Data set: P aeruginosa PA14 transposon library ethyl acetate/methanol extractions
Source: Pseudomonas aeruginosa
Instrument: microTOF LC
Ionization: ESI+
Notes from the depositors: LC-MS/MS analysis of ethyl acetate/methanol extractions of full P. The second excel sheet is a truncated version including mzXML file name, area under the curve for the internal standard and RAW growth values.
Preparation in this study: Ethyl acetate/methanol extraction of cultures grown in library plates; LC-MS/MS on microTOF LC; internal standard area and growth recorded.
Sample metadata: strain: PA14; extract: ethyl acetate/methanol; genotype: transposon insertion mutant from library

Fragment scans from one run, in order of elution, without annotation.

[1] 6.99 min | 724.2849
<pre>
349.0622  57
359.0481  42
367.0819  38
415.1030  35
493.1548  57
667.1939  115
669.1953  50
683.2334  1000
684.2336  276
685.2316  330
686.2434  73
687.2822  33
</pre>

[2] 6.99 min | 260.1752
<pre>
146.0589  169
147.0715  542
162.0563  220
163.0640  136
174.0518  192
175.0654  1000
176.0633  429
186.0612  311
187.0679  136
188.0738  808
189.0783  356
199.1026  113
242.0371  169
258.1485  424
</pre>

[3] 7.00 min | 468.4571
<pre>
85.0699  109
102.0942  218
164.1401  90
258.2243  102
311.2969  376
312.3047  173
326.2981  109
328.3193  316
354.3115  124
368.3520  1000
369.3527  293
370.3375  102
394.3889  71
398.2971  143
404.3751  71
412.3607  120
</pre>

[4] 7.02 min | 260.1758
<pre>
146.0591  254
147.0684  338
159.0681  50
175.0642  1000
176.0701  230
184.0724  71
186.0553  160
186.1189  73
188.0718  285
189.0695  92
190.0876  102
198.8599  60
200.1022  65
227.1706  68
258.1659  63
</pre>

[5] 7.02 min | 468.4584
<pre>
102.0942  57
103.0884  48
172.1135  84
193.1314  33
198.1146  30
258.0400  45
268.0253  33
288.1858  37
311.2956  248
312.2038  59
312.2917  80
328.3175  164
368.3520  1000
369.3546  83
370.3574  54
382.3434  32
409.2861  43
</pre>

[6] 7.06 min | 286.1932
<pre>
130.0674  43
146.0629  151
147.0724  57
158.0646  50
159.0814  58
161.0515  34
162.0642  36
174.0598  38
175.0639  866
176.0706  74
177.0665  52
183.0618  33
186.0546  1000
187.0502  45
188.0722  137
189.0825  81
190.0785  41
198.0912  45
200.0723  88
201.0859  34
202.0774  105
203.0793  46
212.1060  41
216.0976  69
284.3298  33
</pre>

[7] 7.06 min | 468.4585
<pre>
85.0992  101
95.0832  153
116.0523  138
146.0343  104
172.1192  93
288.0447  108
311.0521  86
311.2955  515
311.7901  60
312.3066  86
328.3183  119
368.3546  1000
369.3527  198
370.3581  104
409.2856  134
412.3742  97
425.2077  116
450.4189  134
465.3531  168
466.3996  101
466.5281  104
</pre>

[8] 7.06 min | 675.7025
<pre>
95.0832  56
97.1013  63
125.0960  44
135.1165  95
149.1345  82
151.1464  58
167.1454  43
177.1630  72
181.1609  31
184.1686  42
211.2065  32
212.1954  70
220.2588  33
233.2336  41
240.2304  49
268.2569  94
279.2639  35
282.2840  58
286.1821  34
303.3042  234
304.3095  37
305.3120  31
321.3172  320
322.3171  122
338.3418  1000
339.3448  195
340.3487  48
671.3864  33
</pre>

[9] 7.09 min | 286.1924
<pre>
146.0606  93
147.0682  51
159.0669  53
162.0484  41
174.0597  124
175.0631  467
176.0710  89
183.0881  38
184.1764  42
186.0567  1000
187.0604  129
188.0690  247
189.0805  112
192.0613  33
198.8961  32
200.0737  90
201.0813  40
202.0912  83
204.1075  34
214.0855  56
284.3255  65
</pre>

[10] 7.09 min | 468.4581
<pre>
102.0879  94
123.1194  66
172.1189  150
249.2398  97
267.2645  72
272.1633  59
279.2327  88
286.0477  75
310.2889  59
311.2932  728
311.8065  69
312.3002  166
326.2295  69
328.3224  206
367.1557  59
368.3489  1000
369.1209  41
369.3546  175
409.2924  62
412.3792  56
427.3101  78
454.3436  94
462.5454  66
466.6808  81
</pre>

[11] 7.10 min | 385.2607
<pre>
102.0128  168
160.9973  443
161.9939  36
162.9910  50
273.1205  1000
274.1247  132
275.1166  76
</pre>

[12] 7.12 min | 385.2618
<pre>
102.0128  196
118.9752  97
160.9962  526
162.9932  37
273.1235  1000
274.1220  98
275.1186  81
</pre>

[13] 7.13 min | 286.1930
<pre>
117.0574  82
118.0664  50
120.0484  51
146.0635  85
147.0705  87
159.0647  36
172.0818  41
174.0534  75
175.0633  669
176.0670  59
183.0712  37
184.0729  37
185.0774  39
186.0559  1000
187.0555  139
188.0717  252
189.0800  117
192.0704  37
198.1018  37
200.0719  72
201.0733  59
202.0820  40
214.0887  59
216.1037  34
230.0334  40
244.1247  54
</pre>

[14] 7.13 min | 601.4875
<pre>
161.0118  721
161.1331  790
184.8953  790
214.9662  767
260.1685  907
261.1712  1000
274.1758  558
287.1920  628
316.2119  465
340.0735  558
364.1458  790
420.4127  698
425.2095  698
439.2420  628
525.4560  512
535.3956  395
536.3825  488
597.4280  488
598.8777  837
599.5278  418
</pre>

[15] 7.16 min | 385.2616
<pre>
102.0128  195
118.9748  49
160.9949  562
161.9934  51
273.1219  1000
274.1223  104
275.1201  64
</pre>

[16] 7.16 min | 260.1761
<pre>
87.1042  46
119.0794  80
129.0592  51
132.0597  68
146.0605  216
147.0730  182
159.0674  167
160.0827  73
172.0647  75
174.0603  65
174.9217  31
175.0647  1000
176.0661  291
177.0651  48
186.0509  344
188.0707  237
189.0784  87
190.0789  107
198.0968  58
201.0765  82
258.1471  90
</pre>

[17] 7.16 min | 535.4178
<pre>
200.0122  218
211.0865  152
223.1277  849
224.1356  121
242.1861  164
257.1808  170
276.1629  152
279.1561  552
313.2735  1000
314.2760  164
434.2592  121
531.3888  127
532.3442  176
532.5247  182
532.8591  145
533.3635  218
</pre>

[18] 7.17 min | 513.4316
<pre>
97.1014  695
122.1030  611
257.1400  778
258.1588  1000
270.0327  833
286.1984  695
293.9492  556
469.3969  972
475.3598  695
511.2908  695
</pre>

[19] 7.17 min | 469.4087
<pre>
85.0641  102
87.0448  105
97.1077  83
102.0878  121
109.0947  95
116.0507  333
172.1163  622
245.2209  108
257.2626  197
268.0255  70
288.0237  108
300.6971  108
311.2949  797
312.3087  92
315.2145  121
328.3222  117
368.3492  1000
369.3654  127
394.3719  89
421.2747  79
427.3009  60
429.2531  60
466.4416  70
467.3676  73
</pre>

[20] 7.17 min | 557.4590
<pre>
260.1845  322
301.2104  288
302.1800  373
307.1865  491
350.0058  458
427.2350  356
457.2826  475
531.4329  560
553.6265  475
554.3766  1000
554.6419  424
554.8719  356
</pre>

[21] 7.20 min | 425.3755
<pre>
173.0937  290
177.1167  237
184.0801  247
195.1018  279
203.1785  204
247.0795  344
248.1225  258
287.7625  559
302.9877  312
327.3105  301
351.2331  247
406.3237  376
407.2784  376
423.1845  301
423.3187  1000
423.7092  204
</pre>

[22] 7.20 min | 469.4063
<pre>
172.1126  543
202.1078  141
204.9357  111
286.0351  236
294.0131  111
311.3023  307
312.2923  508
314.2968  136
328.3173  151
329.3200  211
339.0255  136
354.3218  151
368.3536  1000
369.3609  121
412.3652  146
425.3376  95
428.2081  95
467.3749  241
</pre>

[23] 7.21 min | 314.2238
<pre>
146.9904  140
147.0600  78
159.0673  85
161.0429  78
161.9825  78
172.0888  78
175.0627  279
175.2048  136
186.0571  302
188.0714  1000
202.0870  128
212.0759  97
216.0968  78
217.0724  81
285.1411  105
287.2113  78
312.1949  186
312.3359  81
</pre>

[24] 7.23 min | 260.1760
<pre>
92.0624  53
119.0724  67
128.0474  42
130.0675  42
133.0502  36
146.0623  139
147.0697  172
148.0672  46
159.0600  86
162.0688  61
163.0558  59
175.0648  1000
175.2225  48
176.0669  173
186.0571  175
187.0568  48
188.0804  74
189.0616  36
202.0866  74
204.0525  53
206.0971  57
258.1557  93
</pre>

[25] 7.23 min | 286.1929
<pre>
93.0557  55
109.0946  48
119.0724  58
133.0502  48
134.0593  45
144.0846  43
146.0658  189
147.0669  211
156.0837  33
158.0746  46
159.0656  76
168.0831  45
172.0907  69
174.0497  93
175.0653  702
176.0630  112
177.0497  51
182.0544  36
184.0779  98
186.0565  1000
187.0547  89
188.0716  405
190.0699  69
198.1001  84
200.0762  82
201.0771  184
214.0865  41
226.0862  36
227.1225  36
231.1942  63
241.1553  39
284.2928  48
</pre>

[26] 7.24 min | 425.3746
<pre>
157.1046  38
202.1268  55
267.1702  59
309.1779  44
349.2189  57
370.2515  42
379.2635  33
385.1401  48
391.2685  60
392.2777  55
407.2931  128
408.3065  46
421.3266  42
423.1815  53
423.3282  1000
</pre>

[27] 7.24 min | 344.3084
<pre>
188.0629  100
195.1740  76
202.1087  73
230.1583  203
231.1554  169
232.1643  79
240.2258  127
241.2444  60
242.0867  79
244.1638  73
245.1707  63
274.1538  76
312.2338  60
314.2552  184
315.2595  76
316.2562  85
326.2059  57
328.2627  1000
329.2714  359
336.2397  57
342.2328  73
342.3702  73
</pre>

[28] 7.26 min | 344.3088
<pre>
122.0896  71
133.0731  49
145.1126  62
158.0978  81
159.0771  69
172.0406  79
187.1387  79
198.0799  54
200.1124  59
202.1191  99
214.7894  57
230.1598  185
231.1616  79
240.2323  54
244.1763  67
245.1823  79
258.1747  62
273.1644  79
287.2187  67
288.2307  84
314.2551  187
315.2728  49
327.1873  54
328.2665  1000
329.2743  584
330.2799  256
341.2274  62
341.3911  74
342.2525  212
</pre>

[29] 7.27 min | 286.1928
<pre>
95.0839  42
128.0554  66
132.0457  68
133.0584  42
146.0639  53
147.0666  101
159.0690  40
172.0740  46
174.0528  46
175.0631  693
176.0698  158
186.0562  1000
187.0614  221
188.0692  244
189.0820  88
196.0756  66
200.0764  48
201.0861  151
202.0820  75
203.0898  59
214.1174  44
228.1240  37
240.2373  40
247.1724  50
284.2917  53
</pre>

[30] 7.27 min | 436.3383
<pre>
380.2589  1000
387.3472  632
420.2909  509
421.2901  386
434.3831  369
</pre>

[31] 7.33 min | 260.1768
<pre>
93.0560  94
128.0477  91
130.0638  80
133.0579  74
146.0600  245
147.0711  293
158.0573  114
159.0605  54
172.0901  97
175.0655  1000
176.0645  256
185.0774  88
186.0528  364
188.0740  353
189.0700  188
190.0841  88
216.1359  68
233.1275  80
258.1504  128
</pre>

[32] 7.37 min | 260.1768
<pre>
93.0560  47
130.0678  39
133.0505  51
147.0717  155
174.0565  86
175.0629  1000
176.0671  192
186.0663  58
187.0595  46
188.0706  258
189.0699  42
190.0791  69
200.1026  35
258.1544  84
</pre>

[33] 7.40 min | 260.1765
<pre>
146.0620  72
158.0571  68
160.0748  96
175.0638  1000
176.0699  177
186.0630  150
188.0808  154
220.1460  116
</pre>

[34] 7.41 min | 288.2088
<pre>
132.0305  138
162.0485  173
171.0631  164
174.9830  71
175.0610  826
176.0591  235
184.0813  116
186.0561  502
187.0559  84
188.0722  253
189.0762  120
202.0910  209
216.1076  138
268.2345  93
286.1804  1000
</pre>

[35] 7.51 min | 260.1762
<pre>
104.0420  116
129.0738  75
146.0664  96
147.0659  151
159.0694  318
172.0732  99
175.0661  1000
176.0701  212
186.0622  75
188.0717  151
189.0786  106
200.1115  120
229.1446  89
230.1878  106
258.1520  175
</pre>

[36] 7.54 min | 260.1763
<pre>
130.0678  71
146.0656  88
147.0597  124
159.0683  83
175.0635  1000
176.0658  97
186.0496  180
186.1341  74
188.0718  62
189.0765  127
247.1212  80
258.1530  56
</pre>

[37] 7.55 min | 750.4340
<pre>
219.0975  44
253.0884  56
332.1389  71
333.0804  38
351.2593  40
387.2201  52
405.2093  60
441.2876  50
451.1295  60
505.1941  50
521.1832  52
615.4979  67
624.4121  44
653.3063  34
655.3447  44
693.3362  77
695.3841  81
709.3840  1000
710.3743  427
711.3805  460
711.8033  42
712.3775  32
</pre>

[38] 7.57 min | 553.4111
<pre>
263.2054  57
298.3469  42
312.1749  49
313.1835  1000
314.1890  206
315.1787  38
550.6315  76
551.6342  40
</pre>

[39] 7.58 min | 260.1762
<pre>
132.0891  74
146.0578  77
147.0687  109
158.0731  96
174.0605  84
175.0649  1000
176.0591  74
186.0564  180
187.0682  68
188.0687  154
188.1944  74
189.0698  96
203.0889  116
258.1444  61
</pre>

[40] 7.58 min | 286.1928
<pre>
116.0595  83
146.0625  89
147.0733  172
175.0605  332
183.0709  56
186.0566  1000
187.0551  47
188.0661  107
189.0961  77
200.0705  80
201.0774  101
202.0857  101
212.1221  86
214.0989  122
227.1037  74
240.2362  83
269.9282  92
270.1796  86
284.3207  92
</pre>
